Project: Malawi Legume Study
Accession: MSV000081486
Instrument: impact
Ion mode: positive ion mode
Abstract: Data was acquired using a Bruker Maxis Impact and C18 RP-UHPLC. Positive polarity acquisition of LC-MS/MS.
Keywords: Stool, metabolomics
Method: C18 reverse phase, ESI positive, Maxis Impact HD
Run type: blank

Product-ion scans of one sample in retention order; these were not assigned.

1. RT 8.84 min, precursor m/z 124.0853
- Top (> 60 %): 124.087
- Low (≤ 5 %): 83.061,107.062,92.950

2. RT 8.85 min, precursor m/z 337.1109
- Top (> 60 %): 262.132,123.040,126.025,213.115,82.948
- High (25–60 %): 335.142,257.269,133.979,242.849,95.087,95.056,219.866

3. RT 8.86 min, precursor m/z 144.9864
- Top (> 60 %): 121.965
- Mid (5–25 %): 131.961
- Low (≤ 5 %): 122.969,123.965,103.049

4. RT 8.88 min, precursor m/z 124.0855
- Top (> 60 %): 124.087
- Low (≤ 5 %): 116.971,83.058,97.077,108.061,104.048

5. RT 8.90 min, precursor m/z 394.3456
- Top (> 60 %): 394.351
- Mid (5–25 %): 134.097,377.322,283.034,158.961,352.172,246.963,275.016,359.873,184.889,226.950
- Low (≤ 5 %): 80.946,337.102,90.973

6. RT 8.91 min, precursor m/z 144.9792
- Top (> 60 %): 121.965
- High (25–60 %): 144.983
- Mid (5–25 %): 131.962
- Low (≤ 5 %): 123.966

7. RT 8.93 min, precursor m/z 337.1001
- Top (> 60 %): 125.090,335.170,211.056,151.992,243.172,226.956,230.138,165.164,223.130,223.027,184.893,278.096
- High (25–60 %): 107.968,123.039,169.030

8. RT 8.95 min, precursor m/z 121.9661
- Top (> 60 %): 121.966
- Mid (5–25 %): 120.008,79.052

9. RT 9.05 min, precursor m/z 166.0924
- Top (> 60 %): 124.087
- Mid (5–25 %): 125.077,148.085,83.053,126.087
- Low (≤ 5 %): 157.892,115.959

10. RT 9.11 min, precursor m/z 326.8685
- Top (> 60 %): 90.976
- High (25–60 %): 158.965
- Mid (5–25 %): 190.018,184.891,325.155,235.892,325.001,226.949,188.991,230.879,259.885,261.901,325.070,191.026
- Low (≤ 5 %): 91.980,193.066,167.145,198.999,282.815,302.921,256.887,258.111,281.898,296.146,325.274,159.966,161.169

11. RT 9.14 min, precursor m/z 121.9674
- Top (> 60 %): 121.964
- High (25–60 %): 82.065,81.039

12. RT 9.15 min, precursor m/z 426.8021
- Top (> 60 %): 90.976
- High (25–60 %): 190.900
- Mid (5–25 %): 184.889,408.382,249.887,166.106,80.947,185.116,387.968,425.208,132.002,184.138,189.045,259.090,138.126,236.085,256.885,259.056,324.796,258.884,120.988,158.964,239.121,252.869,81.029,226.943,242.289,320.857,382.969
- Low (≤ 5 %): 165.083,424.463,284.808,311.109,383.956,385.796

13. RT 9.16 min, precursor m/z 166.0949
- Top (> 60 %): 166.098,124.087
- Mid (5–25 %): 125.071,84.043,149.079
- Low (≤ 5 %): 127.066,83.063,148.086,111.036

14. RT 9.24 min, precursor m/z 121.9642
- Top (> 60 %): 121.966
- Mid (5–25 %): 105.068

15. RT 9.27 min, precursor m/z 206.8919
- Top (> 60 %): 165.114
- High (25–60 %): 166.094,150.068
- Mid (5–25 %): 80.950,167.080,182.984,163.124,149.106,148.086,181.975,117.069

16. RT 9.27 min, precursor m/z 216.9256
- Top (> 60 %): 80.948
- Mid (5–25 %): 82.945,118.973,90.979,148.982,191.125,174.104

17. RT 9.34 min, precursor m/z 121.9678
- Top (> 60 %): 121.966
- Mid (5–25 %): 95.061

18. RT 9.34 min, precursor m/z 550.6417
- Top (> 60 %): 298.348
- Mid (5–25 %): 216.922,158.959,90.977,243.958,215.116,226.951,212.040,547.381,384.757,87.042,184.887,383.183,345.249,548.353,291.220,521.099,215.148,294.125,515.961,548.851,296.334,299.356,313.199,365.178,506.907,232.116,246.938,334.749,435.855,513.273,530.343,194.018,434.886,511.016,148.938

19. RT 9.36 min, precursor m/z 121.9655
- Top (> 60 %): 121.966
- Mid (5–25 %): 120.083,107.063

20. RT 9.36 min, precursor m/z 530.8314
- Top (> 60 %): 226.952
- High (25–60 %): 158.964,90.974
- Mid (5–25 %): 191.905,461.200,184.886,190.900,80.947,375.870,168.917,297.131,396.829,158.924,393.267,138.877,352.802,489.125,269.074,348.982,492.343,162.996,233.000,263.981,336.930,258.887,397.861,464.998,498.393,298.929,324.111,362.928,194.085,325.164,327.820,337.109,387.907

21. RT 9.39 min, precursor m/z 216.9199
- Top (> 60 %): 80.948
- High (25–60 %): 173.986,90.976,158.960,135.088
- Mid (5–25 %): 99.077,110.091,174.115,199.109,174.958

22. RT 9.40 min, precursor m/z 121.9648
- Top (> 60 %): 121.965
- Low (≤ 5 %): 101.007

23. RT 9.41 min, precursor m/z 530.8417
- Top (> 60 %): 226.949
- Mid (5–25 %): 90.977,158.964,190.905,137.134,362.924,206.148,326.772,267.121,327.917,228.945,321.238,437.356,317.869,208.919,284.824,529.331,196.064,397.013,227.955,192.899,326.993,362.875,193.006,240.994,99.078,248.960,80.947,211.094,360.219,395.179,405.842,493.036,511.364,311.170,386.978

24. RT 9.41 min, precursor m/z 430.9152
- Top (> 60 %): 226.951
- High (25–60 %): 158.963,429.297,90.976
- Mid (5–25 %): 429.281,226.905,184.891,362.898,252.876,429.134,297.000,429.230,81.041,87.967,216.908,362.934,176.979,191.101,227.949,294.942,152.011,242.850,104.006,184.840,229.004,126.025,269.001,320.863,92.978,258.881,283.900,233.026,428.262,343.223
- Low (≤ 5 %): 80.945,204.960

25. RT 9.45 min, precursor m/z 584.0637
- Top (> 60 %): 582.370,584.065
- High (25–60 %): 81.030,158.966,216.926,248.868,371.905,399.916,467.817,165.927,184.890,524.944,295.906,541.646
- Mid (5–25 %): 242.853,263.949,286.819,351.145,107.967,164.111,443.099,169.993,311.321,352.857,582.234,190.898,380.191,413.191,245.050,380.780,494.888,582.316,89.059,195.973

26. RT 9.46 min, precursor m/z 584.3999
- Top (> 60 %): 584.400
- High (25–60 %): 190.900,582.370
- Mid (5–25 %): 80.947,284.810,248.862,310.315,352.799,226.956,544.498,184.891,188.909,544.861,555.560,249.988,582.887,378.833,564.402,87.044,132.958,213.046,213.106,315.949,279.150,386.958,191.018,371.169,582.472,81.030,307.318,559.353,331.206

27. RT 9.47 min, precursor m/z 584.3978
- Top (> 60 %): 584.394
- High (25–60 %): 582.374,80.946,226.952
- Mid (5–25 %): 242.853,537.873,284.809,263.952,582.854,309.120,563.552,184.887,206.129,190.898,273.875,318.885,228.814,495.551,549.357,285.804,310.269,436.979,248.936,303.159,559.864,75.043,82.943,89.057,495.921,235.959,282.745,371.159,582.284,258.887,312.806,581.165

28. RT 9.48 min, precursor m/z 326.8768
- Top (> 60 %): 90.976
- High (25–60 %): 158.963
- Mid (5–25 %): 190.909,181.080,263.890
- Low (≤ 5 %): 325.204,212.868,159.965,262.898,184.892,123.939,204.838,223.945,258.966,235.906,281.890,197.076,237.899,252.919,204.126,258.884,262.256,324.987,159.014,256.885,279.898,190.962,191.903,261.893

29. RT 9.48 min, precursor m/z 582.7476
- Top (> 60 %): 412.863,414.936,579.663,575.075,244.996,145.104,353.938,283.260,467.937
- High (25–60 %): 577.073,185.887,258.881,281.271,294.912,428.895,129.138,534.885,99.076,201.027,208.915,249.859,82.941,267.178,518.883,534.506,435.227,446.897,120.989,289.966,310.306,359.063,395.841,430.288,447.296

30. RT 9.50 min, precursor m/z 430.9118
- Top (> 60 %): 226.951
- Mid (5–25 %): 429.310,90.977,158.962,320.867,169.030,185.929,227.960,261.082,363.194,428.303,193.016,382.040
- Low (≤ 5 %): 209.071,217.080,308.778,380.077,184.887,361.236,365.136,321.137,428.207,184.973,218.870,185.886,317.957,216.927,377.211,429.216,345.138,413.333,252.875,315.962,360.763,157.980,428.342

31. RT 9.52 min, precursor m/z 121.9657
- Top (> 60 %): 121.965
- Mid (5–25 %): 120.088

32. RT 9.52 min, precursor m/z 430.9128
- Top (> 60 %): 226.951
- Mid (5–25 %): 90.976,429.311,184.890,428.308,92.983,190.891,242.864,293.099,169.037,294.941,233.028,429.233,226.015,382.851
- Low (≤ 5 %): 140.901,221.086,250.066,105.071,253.886,310.347,169.995,252.873,291.123,291.236,319.171,365.129,82.944,373.157,202.902,230.991,364.105,429.190,91.067

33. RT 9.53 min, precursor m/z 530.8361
- Top (> 60 %): 226.951
- High (25–60 %): 158.965
- Mid (5–25 %): 90.977,184.891,461.000,122.985,298.976,337.107,401.025,362.929,92.980,150.972,227.958,198.027,488.873,295.842,443.040,469.065,211.000,213.992,259.004,396.964,190.896,293.293
- Low (≤ 5 %): 141.077,233.017,267.721,511.361,191.017,256.004,301.155,333.207,368.948,392.801,242.846,260.964

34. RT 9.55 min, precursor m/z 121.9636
- Top (> 60 %): 121.965
- Mid (5–25 %): 107.055,83.058,103.953

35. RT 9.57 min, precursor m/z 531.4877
- Top (> 60 %): 531.489,226.952
- Mid (5–25 %): 90.976,158.962,362.932,184.891,190.912,463.214,529.244
- Low (≤ 5 %): 484.979,210.884,216.921,146.976,169.891,80.948,135.006,226.911,380.743,529.824,294.926,362.961,82.944,302.795,397.178,420.931,486.366,177.166,299.922,364.815,368.917,465.007,123.027,215.037,253.130,392.899,393.292

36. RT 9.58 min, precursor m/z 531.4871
- Top (> 60 %): 531.487
- High (25–60 %): 226.951
- Mid (5–25 %): 90.976,158.964
- Low (≤ 5 %): 184.888,529.373,295.156,294.942,157.969,162.050,362.923,191.014,394.998,529.258,108.989,315.889,385.180,494.290,211.043,325.225,365.018,471.013,362.895,420.857,437.949,159.966,288.190,328.873,166.927,253.877,258.998,394.907,213.979,254.090,313.194,529.821

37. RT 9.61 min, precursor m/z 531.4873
- Top (> 60 %): 531.487
- High (25–60 %): 226.951
- Mid (5–25 %): 90.975,158.965
- Low (≤ 5 %): 227.951,294.934,295.896,352.939,529.384,366.966,327.000,228.951,261.118,87.975,348.001,362.938,460.999,170.961,463.108,135.004,317.970,492.747,529.210,462.048,156.992,360.973,515.310,208.913,217.120,209.918,216.932,380.993,396.993,529.049,295.136,498.460

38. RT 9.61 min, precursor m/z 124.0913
- Top (> 60 %): 83.061
- Mid (5–25 %): 108.065,82.062,84.064

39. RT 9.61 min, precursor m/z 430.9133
- Top (> 60 %): 226.949
- High (25–60 %): 158.963,428.301
- Mid (5–25 %): 90.977,429.286,252.875,304.993,226.909,90.959,181.058,80.946,295.899,182.895,362.924,361.201,78.976,126.028,152.006,312.940,164.918,197.999,269.172,287.194,229.102,242.285,300.788,95.081,148.011
- Low (≤ 5 %): 428.345,289.127

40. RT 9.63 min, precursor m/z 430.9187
- Top (> 60 %): 226.952
- Mid (5–25 %): 429.286,90.976,158.962,428.316,184.889,337.981,226.811,260.972,80.947,336.930,227.956,87.043,360.217
- Low (≤ 5 %): 252.888,258.003,273.007,429.347,133.977,391.019,429.007,108.991,429.213,250.891,428.901,227.119,158.935,236.973,363.004,364.091,190.028,210.861,316.964,201.142,244.970,295.199
